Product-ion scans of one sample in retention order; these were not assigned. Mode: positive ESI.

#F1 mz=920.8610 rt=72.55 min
dominant [above 25% of base peak]:
184.0721
intermediate [5-25%]:
880.0609 818.3542 664.2028 617.5720 606.5416 552.7469 545.6756 445.6909 439.0368 400.4190 238.8800 236.7345 236.2778 224.8615 191.1626 185.0770 164.0330 141.0117

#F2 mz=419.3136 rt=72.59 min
dominant [above 25% of base peak]:
293.1586 275.0916 127.0840
intermediate [5-25%]:
401.3375 289.0415 261.0953 148.9840
minor [below 5%]:
402.1983 307.2324 279.1923 141.1447 113.0088

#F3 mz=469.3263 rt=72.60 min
dominant [above 25% of base peak]:
452.4287 451.3346 329.1714
intermediate [5-25%]:
450.3818 433.2636 427.2315 424.3641 423.4427 411.2613 409.3653 381.2713 370.2657 337.2381 213.1347
minor [below 5%]:
410.2422 408.4777 405.4526 395.2230 339.2412 338.3358 283.1708 123.0689

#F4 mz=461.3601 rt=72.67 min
dominant [above 25% of base peak]:
321.1967 307.1772 303.1093 289.0687 155.0637 141.0621 99.0813
intermediate [5-25%]:
443.4145 148.9659 113.0787 85.0949
minor [below 5%]:
405.3852 167.0194

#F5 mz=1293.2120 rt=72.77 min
dominant [above 25% of base peak]:
1276.4871 1275.5778 1233.2305 1041.8667
intermediate [5-25%]:
1274.4017 1257.5930 1247.6552 1235.2750 1234.5004 1231.3567 1215.3201 1192.7750 1151.8114 1140.0704 1122.3951 1082.8453 1081.8865 1040.1228 1013.2765 835.2205 802.3662 799.8553

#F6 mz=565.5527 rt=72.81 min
dominant [above 25% of base peak]:
548.4706 547.5510 371.1257 309.2954 281.3294
intermediate [5-25%]:
529.5204 519.6300 507.4514 505.4469 502.5378 491.3963 489.3547 477.4550 466.5562 299.3345 297.2567 282.3140 267.2295 183.1809 155.1413 141.1620 123.1301

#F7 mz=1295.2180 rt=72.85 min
dominant [above 25% of base peak]:
1277.4833 1235.4187 1232.2469 1043.8260 1043.0254 1042.0906 1040.9437
intermediate [5-25%]:
1278.3938 1276.5007 1266.3462 1259.3646 1239.5265 1237.6506 1223.4856 1221.9380 1182.1090 1155.0626 1151.3833 1111.1721 1083.9304 1083.0317 846.7623

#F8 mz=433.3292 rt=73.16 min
dominant [above 25% of base peak]:
293.2026 289.0888 275.1964 141.0792 127.0709 85.1071
intermediate [5-25%]:
415.3251 322.9142 320.9337 307.1706 148.9644
minor [below 5%]:
416.2810 414.4779 319.0297

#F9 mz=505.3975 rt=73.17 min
dominant [above 25% of base peak]:
487.4771
intermediate [5-25%]:
497.5392 496.9338 488.3741 486.5473 470.3827 469.5409 460.3235 459.4453 448.4271 447.3372 445.3864 431.3798 429.2953 417.3304 375.3868 151.1738 123.0827
minor [below 5%]:
446.2429 405.4839 282.1823 265.2913

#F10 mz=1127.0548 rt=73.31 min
dominant [above 25% of base peak]:
1110.1213 1109.1759
intermediate [5-25%]:
1108.1420 1067.2015 1052.6350 817.8619 653.6071 463.5687
minor [below 5%]:
1092.0063 1082.2876 1055.5775 1051.2261 1049.3400 1024.1598 986.1000 954.1165 897.3481 823.9949 779.8245 755.9335 517.5784 271.2561

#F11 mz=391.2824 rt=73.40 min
dominant [above 25% of base peak]:
279.1468 149.0049 113.0967
intermediate [5-25%]:
373.2208 261.1517 166.9981

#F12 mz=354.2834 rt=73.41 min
dominant [above 25% of base peak]:
337.2189 175.0720 103.0577
intermediate [5-25%]:
336.4012

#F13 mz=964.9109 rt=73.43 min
dominant [above 25% of base peak]:
691.7380 690.7269 665.7533 664.6962 663.7347 579.6023 578.5919 577.5810
intermediate [5-25%]:
947.9303 946.9935 693.8005 692.8197 689.7883 662.7754 661.7520 607.6987 606.6283
minor [below 5%]:
904.6527 635.7013 605.6292 580.5400 550.5985

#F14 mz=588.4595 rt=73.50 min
dominant [above 25% of base peak]:
571.5526 570.6003 543.4374 528.5161 142.0835
intermediate [5-25%]:
569.9284 553.5837 551.3033 531.4008 530.2692 525.5001 514.5315 507.4994 489.1797 458.3961 447.4317 435.1447 414.4174 312.3182 197.1823 177.1763 169.1446

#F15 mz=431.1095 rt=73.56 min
dominant [above 25% of base peak]:
208.9520 98.9838
intermediate [5-25%]:
361.0244 343.0138 320.9176 210.9490
minor [below 5%]:
360.0276 318.9210 149.0442 100.1117

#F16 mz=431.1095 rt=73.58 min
dominant [above 25% of base peak]:
413.2422 343.0269 320.9234 318.9941 237.0724
intermediate [5-25%]:
414.3158 412.3670 385.3891 371.1665 342.1082 340.9685 210.9151 209.0033
minor [below 5%]:
368.2911 307.2749 237.8796 125.1329

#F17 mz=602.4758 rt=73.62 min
dominant [above 25% of base peak]:
585.5026 584.5627 156.0692
intermediate [5-25%]:
593.9249 583.7456 567.4813 560.7468 557.4315 545.6578 544.5553 542.5736 539.6096 528.5807 525.3813 521.4590 503.4536 481.5292 447.4390 319.3214 265.3043 263.2737 142.0910

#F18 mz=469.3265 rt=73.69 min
dominant [above 25% of base peak]:
452.3844 451.3709 409.3427 329.1885
intermediate [5-25%]:
450.4890 434.3909 433.2985 427.3293 425.3124 424.4268 423.3975 411.2878 395.3365 393.3288 391.2904 381.3378 370.3404 311.3207 281.2538 253.1788 195.0062 193.1264

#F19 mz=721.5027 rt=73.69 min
dominant [above 25% of base peak]:
184.0725
intermediate [5-25%]:
499.1284 326.0596 243.0085 208.9433 185.0754 100.1118
minor [below 5%]:
702.5826 642.5703 625.0077 492.8932 415.8402 348.9061 347.6524 277.2581 97.0285

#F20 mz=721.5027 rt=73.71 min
dominant [above 25% of base peak]:
704.8062 703.6925 661.6239 184.0170
intermediate [5-25%]:
707.6819 702.8651 689.3761 685.8269 676.8033 665.5726 664.6040 663.5244 647.5638 643.7627 627.5254 604.7410 578.7388 549.3165 533.4016 513.5513 407.3956 399.4036

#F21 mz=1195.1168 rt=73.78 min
dominant [above 25% of base peak]:
1178.3134
intermediate [5-25%]:
1177.3757 1176.3961 1022.1499
minor [below 5%]:
953.9392 900.0591 885.9746 817.8152 764.0106 755.8849 749.8197 645.8198 619.8502 613.7136 435.4670 407.4124 395.4681 341.3606

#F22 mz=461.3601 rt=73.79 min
dominant [above 25% of base peak]:
321.1394 307.1273 303.0473 289.0694 155.0807 141.1159 99.0738 85.1151
intermediate [5-25%]:
443.3410 405.1617 148.9420
minor [below 5%]:
113.1523

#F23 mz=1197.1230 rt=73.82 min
dominant [above 25% of base peak]:
1180.2460 1179.2848 1178.4689
intermediate [5-25%]:
1161.4425 1136.0703 1097.2328 887.0109 818.9210 682.7716 614.8087 475.5684 395.3932 341.3483 259.2086
minor [below 5%]:
1181.2832 1150.4364 1137.1449 1024.0164 722.7438 604.8025 552.6959 478.5068

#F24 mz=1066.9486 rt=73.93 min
dominant [above 25% of base peak]:
1050.0834 1049.2120 1048.3049
intermediate [5-25%]:
1035.2938 1032.2693 1031.1152 1023.1649 1010.8235 1008.3115 1007.1135 993.0647 955.0928 950.9333 770.0398 765.8861 745.7512 700.6130
minor [below 5%]:
979.3711 951.8390 879.2900 717.7938 698.7979

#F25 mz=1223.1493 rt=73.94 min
dominant [above 25% of base peak]:
970.7632 135.8941
intermediate [5-25%]:
1197.0786 1184.9655 1128.6350 969.7752 728.5006 694.1065 652.7728 587.5864 549.3581 541.1399 478.3424 411.1657 376.6804 264.0768 242.1886 200.1439 190.9905 174.0639 149.1877 95.0185

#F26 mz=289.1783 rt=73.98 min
dominant [above 25% of base peak]:
272.2315 271.2171 229.1729
intermediate [5-25%]:
253.2493 245.2231 243.2613 231.2804 230.2458 227.2740 225.1993 203.2116 187.2115 107.1233
minor [below 5%]:
261.2184 257.2986 247.1912 246.2461 177.1190

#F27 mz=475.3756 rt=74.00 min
dominant [above 25% of base peak]:
457.5048 419.2004
intermediate [5-25%]:
458.3961 456.8760 417.2799 415.3501 401.4528 387.3004 363.1737 335.2275 321.1506 317.2343 307.2516 303.0796 289.1336 239.0602 238.1212 237.1107 155.1392 141.0527 113.1509 85.1155

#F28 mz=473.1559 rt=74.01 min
dominant [above 25% of base peak]:
237.0820 195.0352
intermediate [5-25%]:
116.9677 103.0752
minor [below 5%]:
417.2178

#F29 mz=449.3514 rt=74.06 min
dominant [above 25% of base peak]:
431.4032 309.1473 308.1530 291.1245 290.1325 289.1253 142.0280 141.0587
intermediate [5-25%]:
432.8477 430.4228 413.3927 391.3460 389.4171 307.1370 149.0202 143.0453 99.0884 85.0790
minor [below 5%]:
403.3397 388.7249 375.3774 349.3174

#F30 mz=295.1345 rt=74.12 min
dominant [above 25% of base peak]:
277.2038 237.0661
intermediate [5-25%]:
278.0842 267.2198 259.1976 253.2520 249.2456 235.0722 221.2099 179.1079 149.0957 137.1081 123.0872
minor [below 5%]:
238.1338 236.1930 231.2219 209.1860 207.1313 183.1658 181.1286 177.0718 109.1125

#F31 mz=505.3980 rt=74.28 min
dominant [above 25% of base peak]:
488.5105 487.4676
intermediate [5-25%]:
470.3709 469.5230 462.8587 461.4991 460.4862 459.4615 447.3330 445.3916 431.3633 391.2784 357.2083 123.1318
minor [below 5%]:
441.3942 421.4042 417.3315 401.2350 389.2011 329.0978 253.1868 151.1193

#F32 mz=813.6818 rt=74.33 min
dominant [above 25% of base peak]:
795.7814 628.6454 183.9897
intermediate [5-25%]:
796.7810 794.8787
minor [below 5%]:
777.7942 755.7026

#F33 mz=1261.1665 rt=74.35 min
dominant [above 25% of base peak]:
1244.5238 1243.8176
intermediate [5-25%]:
1245.4137 1231.9319 1228.1923 1227.3329 1226.5768 1218.2747 1209.3070 1208.6006 1207.4479 1204.3301 1188.3855 1178.2909 1174.3354 1122.4752 1057.5090 1050.0842 1007.8496 964.2252 870.8846 832.9237

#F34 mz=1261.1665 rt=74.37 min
dominant [above 25% of base peak]:
1244.5588 1243.4475
intermediate [5-25%]:
1242.1830 1217.2175 1215.4490 1204.3451 1203.2253 1199.5579 1187.2637 1175.0472 1173.4186 1157.1044 1119.9001 834.0139 800.9293
minor [below 5%]:
1146.2853 1114.8439 1108.4512 1099.0355 854.6472 837.9686 365.4217

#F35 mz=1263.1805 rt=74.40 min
dominant [above 25% of base peak]:
1247.2809
intermediate [5-25%]:
1246.3036 762.9116 409.3643
minor [below 5%]:
1248.3674 1234.0211 1165.3221 1137.2264 1097.1119 1023.0425 892.9232 890.9843 790.9115 750.9855 686.7046 626.2390 585.6349 534.5887 531.7046 491.5230 464.5028 402.4606

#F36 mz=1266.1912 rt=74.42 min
dominant [above 25% of base peak]:
1249.3467 1248.6044
intermediate [5-25%]:
1247.4396 775.5909
minor [below 5%]:
1249.9489 1230.4548 1188.3890 1167.1791 1148.2585 1092.1895 1039.1997 765.9232 715.8317 687.7941 647.7788 621.1910 619.5339 613.6099 518.3809 506.5640 409.4062 346.2421

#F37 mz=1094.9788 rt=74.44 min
dominant [above 25% of base peak]:
1078.2379 1077.3552 1076.4786 773.8599
intermediate [5-25%]:
1067.4147 1060.4574 1059.1012 1052.2222 1050.1173 1049.3145 1040.3181 1036.3490 1035.0885 900.0496 799.8501 774.6396 735.7372
minor [below 5%]:
1072.8278 891.8312 845.4569 839.9092 613.3289

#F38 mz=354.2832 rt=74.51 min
dominant [above 25% of base peak]:
337.2305 175.0493 103.0764
intermediate [5-25%]:
336.3772

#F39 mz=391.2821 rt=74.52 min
dominant [above 25% of base peak]:
279.1693 148.9756 113.0607
intermediate [5-25%]:
373.2254 261.1469 166.9903

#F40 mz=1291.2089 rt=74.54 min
dominant [above 25% of base peak]:
1274.3728 1273.6885
intermediate [5-25%]:
1275.3618 1256.5710 1250.4698 1249.4045 1246.5031 1235.3197 1234.4280 1233.0010 1232.3955 1231.4917 1230.3246 1203.2249 1172.1785 1150.7900 1148.2838 1080.4067 881.9248 835.9030 755.8635 383.2168

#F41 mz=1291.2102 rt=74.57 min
dominant [above 25% of base peak]:
1273.4280 1231.5646
intermediate [5-25%]:
1274.8966 1274.2134 1272.4678 1259.8663 1255.4423 1246.4341 1245.5116 1243.4221 1233.6051 1216.4855 1203.3164 1199.3368 1165.7155 1091.4819 1035.3976 838.0491 708.6444
minor [below 5%]:
1193.3210 858.8700 531.8739

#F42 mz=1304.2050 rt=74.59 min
dominant [above 25% of base peak]:
1287.4409
intermediate [5-25%]:
1288.3027 1286.3657 1275.0729 1270.4971 1269.3734 1247.4373 1244.9548 1243.5933 1192.0454 1190.2789 1187.2939 1106.4432 1077.0372 954.2091 937.1815 934.8809 633.7712 581.1558 359.3647
minor [below 5%]:
1217.4780 1149.2083

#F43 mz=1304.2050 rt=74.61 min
dominant [above 25% of base peak]:
1286.4589 1285.4686
intermediate [5-25%]:
1287.4454 1275.5659 1259.6119 1258.3046 1250.5684 1247.5032 1243.8082 1242.4991 1240.1304 1226.4745 1216.4044 1215.4629 1204.3134 1167.4010 1158.5829 1106.2710 1066.2209 1025.2502 727.1772 681.6230

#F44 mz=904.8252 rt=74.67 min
dominant [above 25% of base peak]:
605.6245 603.6167
intermediate [5-25%]:
887.8984 631.6746 607.6691 604.6331
minor [below 5%]:
606.6030 602.6401 577.5909

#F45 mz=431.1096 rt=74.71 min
dominant [above 25% of base peak]:
208.9520 98.9839
intermediate [5-25%]:
361.0243 343.0139 320.9181 210.9492
minor [below 5%]:
318.9206 316.9248 149.0440 100.1118

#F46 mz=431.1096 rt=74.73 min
dominant [above 25% of base peak]:
413.2934 343.0203 320.9452 318.9387 237.0784
intermediate [5-25%]:
414.3279 412.3317 373.3294 371.2475 342.1364 341.1379 321.8948 208.9767
minor [below 5%]:
395.2878 386.3813 385.4602 368.3584 367.3647 289.2814 210.9293 125.1515

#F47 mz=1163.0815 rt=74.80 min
dominant [above 25% of base peak]:
889.9584 861.9105
intermediate [5-25%]:
918.0065
minor [below 5%]:
1145.2543

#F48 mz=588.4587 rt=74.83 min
dominant [above 25% of base peak]:
571.4875 570.4677 142.0338
intermediate [5-25%]:
569.8094 553.5103 552.5498 544.4003 543.4664 530.3752 528.5172 525.4844 514.5421 512.4495 507.4059 500.3354 471.3904 458.2818 447.3907 435.4624 316.1568 305.2390 267.1530

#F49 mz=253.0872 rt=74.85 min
dominant [above 25% of base peak]:
235.1857 210.9876
intermediate [5-25%]:
217.1529 207.1692 195.0896 193.0338 169.0644
minor [below 5%]:
236.2661 197.1845 196.0865 179.2243 151.1093 137.0642 123.1155

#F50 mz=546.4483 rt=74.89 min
dominant [above 25% of base peak]:
529.3840 447.3408
intermediate [5-25%]:
528.5260
minor [below 5%]:
527.8297

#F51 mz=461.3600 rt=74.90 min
dominant [above 25% of base peak]:
443.3303 321.1812 307.1628 303.1508 289.0554 155.0440 141.0786 99.0819
intermediate [5-25%]:
405.1024 148.9459
minor [below 5%]:
444.2849 387.2077 167.0308 113.0938

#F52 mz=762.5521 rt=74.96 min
dominant [above 25% of base peak]:
663.4924
intermediate [5-25%]:
745.8464 744.7333 607.4932 183.9956
minor [below 5%]:
743.9688 664.4625 577.6365

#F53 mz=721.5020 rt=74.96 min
dominant [above 25% of base peak]:
184.0723
intermediate [5-25%]:
628.1238 605.3689 420.0013 185.0762 100.1119
minor [below 5%]:
699.0269 667.1176 584.5347 502.3847 362.7069 321.8662 266.9219 266.8757 160.8254 97.0651 95.0857

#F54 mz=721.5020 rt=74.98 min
dominant [above 25% of base peak]:
703.6815 661.5125 184.0790
intermediate [5-25%]:
706.1044 704.7992 702.9976 686.7998 685.7166 684.7122 676.7439 675.8230 665.7266 664.6486 663.6161 658.6980 645.5945 607.5569 603.6096 591.5112 578.3990 575.5721 419.4128

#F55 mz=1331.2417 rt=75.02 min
dominant [above 25% of base peak]:
1314.4583
intermediate [5-25%]:
1313.5493 1312.6897 1158.3734 885.9735 817.8810 557.6511 519.5774 409.4252
minor [below 5%]:
1273.5859 1232.4631 1220.4113 1164.2728 1054.0275 960.0897 953.9647 815.9614 543.6451 503.5031 425.4860 423.6855 339.2241

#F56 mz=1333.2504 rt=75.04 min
dominant [above 25% of base peak]:
1316.5273 1315.6923
intermediate [5-25%]:
1314.5654 1273.7092 1166.2695 1160.2952 826.1017 688.8768
minor [below 5%]:
1260.3922 1234.4320 1220.4172 1192.2639 1024.1769 1013.0475 996.3219 941.0371 783.0018 614.8329 546.5938 533.5391 463.4610 395.3525

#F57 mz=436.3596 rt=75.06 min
dominant [above 25% of base peak]:
391.2700 100.0994
intermediate [5-25%]:
419.3667 418.3384 417.3601
minor [below 5%]:
401.2844

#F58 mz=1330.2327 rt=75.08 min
dominant [above 25% of base peak]:
1312.4293 1311.5604
intermediate [5-25%]:
1313.2037 1309.9196 1295.0897 1288.4156 1286.2034 1270.2362 1269.5981 1268.5687 1241.6296 1230.4348 1226.5845 1174.5350 1088.9841 969.9066 915.6705 846.9716 844.5541 776.7479 599.2117 409.3152

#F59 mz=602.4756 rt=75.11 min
dominant [above 25% of base peak]:
585.3459 584.4981 156.0664
intermediate [5-25%]:
593.8864 583.6711 567.4512 566.4694 558.5236 544.4653 543.4757 542.5253 538.9969 528.3570 527.4677 526.3709 521.5079 472.2290 412.1528 319.2708 265.1644 263.1840 142.1842

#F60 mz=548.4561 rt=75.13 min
dominant [above 25% of base peak]:
531.4615 530.5090 449.4000
intermediate [5-25%]:
529.5565 513.4038 512.6072 504.4279 503.4264 502.5933 491.4073 490.3510 488.5512 487.7397 485.3402 475.4712 467.5319 448.4436 418.4156 417.3630 348.2460 306.2138 305.1850

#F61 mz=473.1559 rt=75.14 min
dominant [above 25% of base peak]:
237.0816 195.0349
intermediate [5-25%]:
116.9675 103.0750
minor [below 5%]:
417.2178 134.9781

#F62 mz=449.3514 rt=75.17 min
dominant [above 25% of base peak]:
431.3712 309.1688 291.1383 290.1859 289.1689 142.0860 141.0423
intermediate [5-25%]:
433.0974 432.1969 430.3432 413.4461 391.3113 389.4055 308.1834 307.3040 148.9605 143.1454 86.1168 85.0687
minor [below 5%]:
375.4452 151.0771 150.0521

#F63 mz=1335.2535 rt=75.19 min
dominant [above 25% of base peak]:
1318.3113 1317.5485 1316.7012
intermediate [5-25%]:
1299.4269 1290.6631 1277.5076 1275.6300 1273.5854 1235.0973 1162.3660 1135.8656 1082.8771 1014.0719 945.1930 942.7638 830.8754 752.7418 691.6420 615.7197 614.6433 490.4437 357.2078

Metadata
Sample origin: Mus musculus
MS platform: LTQ Orbitrap Velos Pro
Run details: method: lipidomics LC-MS/MS positive mode, LTQ Orbitrap Velos Pro; time: 7 days; material: lung; treatment: mock inoculation (PBS)
Data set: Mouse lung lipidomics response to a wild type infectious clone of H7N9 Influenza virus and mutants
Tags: omics, lipidomics, H7N9
Repository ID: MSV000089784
